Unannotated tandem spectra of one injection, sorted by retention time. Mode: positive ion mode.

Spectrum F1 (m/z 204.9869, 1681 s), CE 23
m/z,Rel. Int. %
76.9790,12
121.0495,11
125.8279,10
204.9866,100

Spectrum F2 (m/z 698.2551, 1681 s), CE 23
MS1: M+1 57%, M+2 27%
m/z,Rel. Int. %
78.0045,64
80.9481,72
88.9785,74
111.9532,69
112.9764,57
161.1773,69
295.1031,100
332.3303,74
369.1205,83
415.1934,63
550.0036,61

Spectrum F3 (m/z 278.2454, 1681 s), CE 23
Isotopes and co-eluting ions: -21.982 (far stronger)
m/z,Rel. Int. %
68.0767,68
101.0101,73
228.9664,72
273.9298,86
278.2462,100

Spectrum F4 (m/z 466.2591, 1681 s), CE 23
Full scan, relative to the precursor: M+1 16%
m/z,Rel. Int. %
63.0060,80
88.9782,100
94.9315,79
164.1721,83
262.2180,80
311.0723,81
330.0983,77

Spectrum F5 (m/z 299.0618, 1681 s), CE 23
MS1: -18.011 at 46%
m/z,Rel. Int. %
55.9778,40
85.0024,43
159.9256,42
177.2066,47
193.1479,45
225.1275,100
246.8442,45
287.9476,43

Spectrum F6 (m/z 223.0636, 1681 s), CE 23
m/z,Rel. Int. %
121.0202,16
126.9075,15
134.8856,16
202.0896,26
223.0635,100

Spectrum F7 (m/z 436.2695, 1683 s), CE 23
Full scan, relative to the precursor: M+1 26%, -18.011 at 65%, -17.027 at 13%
m/z,Rel. Int. %
84.9670,57
103.9605,51
113.8640,52
193.0659,53
202.0897,100
313.0678,68
367.4357,69
381.7016,62
408.2297,67

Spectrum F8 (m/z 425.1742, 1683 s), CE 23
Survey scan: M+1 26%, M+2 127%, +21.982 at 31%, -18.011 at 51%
m/z,Rel. Int. %
66.9850,20
79.8911,20
135.8450,20
228.9640,24
327.7117,23
391.3127,21
409.8257,19
425.1754,100

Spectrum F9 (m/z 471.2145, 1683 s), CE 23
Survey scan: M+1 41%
m/z,Rel. Int. %
65.0203,15
74.0154,18
77.0842,16
144.9305,19
262.8300,21
334.2635,17
353.6941,20
471.2130,100

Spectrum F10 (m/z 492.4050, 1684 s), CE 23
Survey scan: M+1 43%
m/z,Rel. Int. %
78.9984,56
202.0895,100
228.9643,63
441.1218,52

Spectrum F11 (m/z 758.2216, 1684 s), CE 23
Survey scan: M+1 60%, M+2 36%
m/z,Rel. Int. %
149.0451,12
154.8177,5
167.0552,6
192.9709,4
221.0849,17
225.0434,7
228.9712,5
239.0954,14
262.8341,5
281.0507,37
295.1048,9
299.0616,100
341.0179,9
355.0699,45
359.0289,35
369.1206,7
402.6505,6
415.0366,40
429.0889,60
432.5075,5
503.1068,64

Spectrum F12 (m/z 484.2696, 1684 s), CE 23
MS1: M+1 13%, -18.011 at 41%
m/z,Rel. Int. %
93.9230,56
124.0862,47
202.0896,100
208.9950,52
280.7173,51
311.1010,53
484.2752,100

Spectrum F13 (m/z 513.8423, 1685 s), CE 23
m/z,Rel. Int. %
67.3741,42
76.4220,53
91.3830,48
121.8910,47
128.2108,47
195.2884,50
202.0897,100
211.6490,48
241.4146,52

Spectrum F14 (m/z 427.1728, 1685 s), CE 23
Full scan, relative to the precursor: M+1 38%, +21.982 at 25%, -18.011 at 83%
m/z,Rel. Int. %
113.9992,13
202.0894,20
279.9303,12
352.0430,13
427.1724,100

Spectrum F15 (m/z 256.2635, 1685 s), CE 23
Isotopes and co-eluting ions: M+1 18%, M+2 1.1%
m/z,Rel. Int. %
202.0660,1
256.2632,100

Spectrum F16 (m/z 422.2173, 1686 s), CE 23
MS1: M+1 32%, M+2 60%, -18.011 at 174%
m/z,Rel. Int. %
50.5996,75
55.5282,87
60.6916,81
71.6355,72
108.2000,70
113.7096,73
154.1042,80
176.0023,83
185.3777,75
240.6850,100
362.1801,79

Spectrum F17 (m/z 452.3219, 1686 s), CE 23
m/z,Rel. Int. %
53.2841,73
59.6179,100
59.7158,77
71.6133,73
73.2655,70
107.0228,85
133.2820,80
241.8588,78
347.5192,84

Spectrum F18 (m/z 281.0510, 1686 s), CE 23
m/z,Rel. Int. %
83.1016,73
88.9782,59
126.9974,69
136.0356,60
159.0968,65
202.0896,100
281.0508,73

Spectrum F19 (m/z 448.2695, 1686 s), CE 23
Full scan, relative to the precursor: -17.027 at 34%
m/z,Rel. Int. %
78.9869,71
148.0615,86
149.8136,78
222.9459,100

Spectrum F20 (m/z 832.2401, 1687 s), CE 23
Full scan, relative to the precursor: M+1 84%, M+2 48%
m/z,Rel. Int. %
156.1217,9
221.0847,16
228.9604,11
239.0956,18
267.0690,8
271.3297,8
281.0518,11
299.0626,40
355.0698,100
415.0359,12
429.0876,20
451.8657,9
503.1103,12
666.6820,10
823.6061,10

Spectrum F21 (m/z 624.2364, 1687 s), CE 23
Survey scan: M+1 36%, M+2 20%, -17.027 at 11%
m/z,Rel. Int. %
65.9334,84
85.9653,79
122.8803,83
204.0389,89
505.0920,90
568.1750,92
578.2765,85
616.6729,100

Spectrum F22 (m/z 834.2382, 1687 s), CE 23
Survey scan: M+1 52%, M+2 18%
m/z,Rel. Int. %
124.1658,20
156.9292,19
202.0896,35
225.8264,20
355.0696,100
356.0709,58
357.0684,45
417.0330,19
431.0888,22
546.0131,18

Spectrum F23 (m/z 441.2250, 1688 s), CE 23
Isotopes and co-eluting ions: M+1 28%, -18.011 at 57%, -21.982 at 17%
m/z,Rel. Int. %
65.8946,3
66.0427,3
81.0850,3
86.9482,3
103.0569,4
136.1159,3
391.4179,3
416.2143,3
441.2243,100

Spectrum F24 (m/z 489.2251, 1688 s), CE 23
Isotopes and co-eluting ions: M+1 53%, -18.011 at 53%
m/z,Rel. Int. %
189.1546,6
282.1041,6
353.7711,6
418.8322,7
446.0654,6
489.2256,100

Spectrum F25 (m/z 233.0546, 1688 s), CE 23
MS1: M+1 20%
m/z,Rel. Int. %
88.9781,9
233.0542,100

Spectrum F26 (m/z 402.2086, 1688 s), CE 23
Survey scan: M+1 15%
m/z,Rel. Int. %
91.0216,97
100.9583,94
129.9942,90
138.9560,88
228.9604,100
301.2176,93

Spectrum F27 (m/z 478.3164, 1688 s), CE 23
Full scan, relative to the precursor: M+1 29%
m/z,Rel. Int. %
61.4802,71
61.8101,86
66.5314,73
91.7681,79
155.5740,80
162.6307,100
167.8986,79
193.6439,97
211.9820,71
415.1447,82

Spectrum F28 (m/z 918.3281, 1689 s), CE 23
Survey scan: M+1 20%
m/z,Rel. Int. %
202.0894,100
228.9628,82
279.9463,54
337.1360,56
345.3245,67

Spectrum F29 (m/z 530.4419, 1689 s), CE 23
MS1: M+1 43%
m/z,Rel. Int. %
191.8726,100
229.1132,91
269.0323,96
292.2953,87
318.7208,83
487.3043,93
524.9507,81

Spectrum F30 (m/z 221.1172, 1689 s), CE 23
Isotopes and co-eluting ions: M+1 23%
m/z,Rel. Int. %
49.8938,8
90.9768,24
95.4799,10
136.2633,12
144.7010,9
149.8018,8
202.0777,56
221.1170,100

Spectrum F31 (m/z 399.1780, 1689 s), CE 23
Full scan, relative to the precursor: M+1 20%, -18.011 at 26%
m/z,Rel. Int. %
62.8903,2
62.9622,2
94.8810,2
188.0619,1
202.0772,11
230.1877,1
234.0627,1
250.8325,1
294.8610,1
399.1775,100

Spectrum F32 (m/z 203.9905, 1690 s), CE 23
m/z,Rel. Int. %
46.9391,15
53.9525,16
125.0487,15
126.8422,16
144.0012,16
178.9079,19
194.8645,17
195.9634,14
202.0776,78
203.9908,100

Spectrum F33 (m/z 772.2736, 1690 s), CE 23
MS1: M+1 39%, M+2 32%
m/z,Rel. Int. %
80.9480,24
108.0279,14
151.1674,16
164.9205,19
202.0778,100
219.0834,18
268.0940,17
295.1026,18
311.0827,16
351.8700,18
651.6753,19

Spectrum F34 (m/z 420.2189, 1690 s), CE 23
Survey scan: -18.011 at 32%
m/z,Rel. Int. %
72.1979,15
76.5182,16
82.5770,15
91.7831,15
93.6776,16
109.4363,15
119.7313,16
139.5680,17
151.2913,16
202.0777,100
203.0844,21
322.4418,17

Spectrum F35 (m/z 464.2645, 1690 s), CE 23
m/z,Rel. Int. %
53.0187,17
141.1872,20
202.0780,100
293.1052,22
363.4242,18
366.3533,19

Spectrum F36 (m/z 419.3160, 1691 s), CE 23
m/z,Rel. Int. %
97.8697,18
137.1010,16
166.8193,22
173.1307,18
192.1944,17
202.0778,100
205.8412,18
358.9084,16
364.0128,17
368.9868,17

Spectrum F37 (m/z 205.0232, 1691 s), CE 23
m/z,Rel. Int. %
76.0927,7
87.0121,7
88.9783,17
99.8746,7
114.9565,7
176.9914,8
199.0911,7
199.2227,9
202.0779,50
205.0231,100

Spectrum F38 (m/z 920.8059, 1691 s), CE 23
m/z,Rel. Int. %
180.8066,18
202.0776,100
566.0892,20
624.0804,19

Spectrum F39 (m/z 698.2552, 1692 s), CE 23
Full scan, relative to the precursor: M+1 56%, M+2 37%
m/z,Rel. Int. %
112.0682,57
189.0271,53
228.1614,55
239.0957,100
299.0617,71
324.7307,58
347.3496,60
369.1216,70
381.6876,64
395.8360,67
470.6674,67
624.0426,67

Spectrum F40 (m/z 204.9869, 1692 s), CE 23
m/z,Rel. Int. %
50.9369,10
70.9345,9
88.9781,17
204.9870,100

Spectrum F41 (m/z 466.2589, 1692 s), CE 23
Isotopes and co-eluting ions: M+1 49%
m/z,Rel. Int. %
54.3025,89
73.5335,76
73.7264,75
74.7285,81
74.8300,81
76.3213,83
85.5346,88
136.0870,100
153.3430,75
182.4985,76
295.6870,82
434.6362,85

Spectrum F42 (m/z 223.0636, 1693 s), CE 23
m/z,Rel. Int. %
52.9150,23
59.0696,18
82.0459,20
223.0637,100

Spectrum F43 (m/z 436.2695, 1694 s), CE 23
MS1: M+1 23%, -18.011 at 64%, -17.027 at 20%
m/z,Rel. Int. %
61.0058,80
65.9824,78
68.8894,88
110.8739,82
122.0948,100
430.7650,96

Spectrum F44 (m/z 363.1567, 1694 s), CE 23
m/z,Rel. Int. %
179.3297,12
199.3803,10
295.1855,12
322.1720,12
363.1561,100

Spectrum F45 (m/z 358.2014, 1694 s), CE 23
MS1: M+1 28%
m/z,Rel. Int. %
84.9528,84
94.1194,81
107.9933,81
167.8027,94
192.2162,100
239.9698,86
358.2000,92

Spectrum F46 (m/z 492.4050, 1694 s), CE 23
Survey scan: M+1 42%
m/z,Rel. Int. %
131.1713,81
183.0681,100
190.9448,78
366.8833,93

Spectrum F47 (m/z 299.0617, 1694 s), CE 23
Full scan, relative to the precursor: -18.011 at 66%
m/z,Rel. Int. %
51.9915,58
79.0845,59
201.1052,56
225.1282,100
283.8340,61
299.0635,86

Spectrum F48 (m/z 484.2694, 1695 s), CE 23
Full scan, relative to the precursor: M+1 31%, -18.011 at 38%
m/z,Rel. Int. %
94.8973,65
94.9165,55
113.0903,53
136.1662,59
228.9691,71
484.2752,100

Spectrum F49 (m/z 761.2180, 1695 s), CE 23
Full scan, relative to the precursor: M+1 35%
m/z,Rel. Int. %
136.1054,56
281.0529,86
282.0537,52
295.9560,54
299.0615,72
357.0700,50
430.0904,77
432.0911,59
506.1065,100
552.6151,50

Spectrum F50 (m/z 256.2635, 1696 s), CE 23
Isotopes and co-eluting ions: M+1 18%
m/z,Rel. Int. %
256.1842,1
256.2634,100

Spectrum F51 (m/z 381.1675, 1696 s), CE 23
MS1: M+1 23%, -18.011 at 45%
m/z,Rel. Int. %
72.9496,5
136.0919,5
202.0896,9
343.1837,5
381.1666,100

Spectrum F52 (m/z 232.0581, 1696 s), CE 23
m/z,Rel. Int. %
51.9336,11
57.9178,13
73.9475,11
88.9782,18
129.0977,11
202.1515,12
203.0855,55
228.9665,17
232.0580,100

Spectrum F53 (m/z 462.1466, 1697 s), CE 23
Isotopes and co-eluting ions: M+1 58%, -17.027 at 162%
m/z,Rel. Int. %
53.9445,61
57.8907,48
65.0549,55
117.8546,47
139.9901,55
202.0896,100
305.2248,48
378.0696,54
417.4052,58

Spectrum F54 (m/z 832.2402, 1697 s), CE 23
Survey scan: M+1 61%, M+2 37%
m/z,Rel. Int. %
124.0182,8
149.0447,11
202.0896,15
221.0842,15
225.0435,10
228.9691,13
239.0952,15
281.0524,11
299.0620,31
355.0706,100
359.0289,13
429.0885,15
442.9132,10
448.5008,8
622.4929,9

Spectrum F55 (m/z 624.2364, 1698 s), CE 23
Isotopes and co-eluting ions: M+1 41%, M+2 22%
m/z,Rel. Int. %
113.9251,77
201.7778,76
228.9650,100
306.7417,67
384.2860,84
597.3094,71

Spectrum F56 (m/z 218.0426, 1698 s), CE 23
m/z,Rel. Int. %
162.0730,16
174.1185,21
218.0428,100

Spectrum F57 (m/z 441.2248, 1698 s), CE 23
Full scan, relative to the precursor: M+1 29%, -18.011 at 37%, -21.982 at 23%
m/z,Rel. Int. %
321.1504,4
329.2106,4
430.0921,4
441.2245,100

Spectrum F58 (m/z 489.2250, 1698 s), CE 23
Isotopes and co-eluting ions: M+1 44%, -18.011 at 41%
m/z,Rel. Int. %
90.9230,9
166.8851,8
176.9227,10
228.9682,10
252.1564,10
272.1713,8
397.6614,10
418.9990,12
489.2255,100

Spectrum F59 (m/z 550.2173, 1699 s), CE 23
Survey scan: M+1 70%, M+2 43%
m/z,Rel. Int. %
240.8555,97
372.1028,92
389.7447,100
481.7980,90
540.1554,87

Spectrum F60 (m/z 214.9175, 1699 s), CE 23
m/z,Rel. Int. %
158.8148,48
214.9177,100

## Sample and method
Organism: Homo sapiens
Acquired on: Thermo Orbitrap Exploris 240
Sample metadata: time: 72 hours post infection; treatment: HCMV infection (TB40/E-GFP); material: cultured fibroblast cells; strain: HFF-hTERT fibroblasts; chromatography: Reversed phase; Phenomenex Kinetex C18 (100 x 2.1mm,2.6um); sample source: Primary human fibroblast cells (HFF)
Data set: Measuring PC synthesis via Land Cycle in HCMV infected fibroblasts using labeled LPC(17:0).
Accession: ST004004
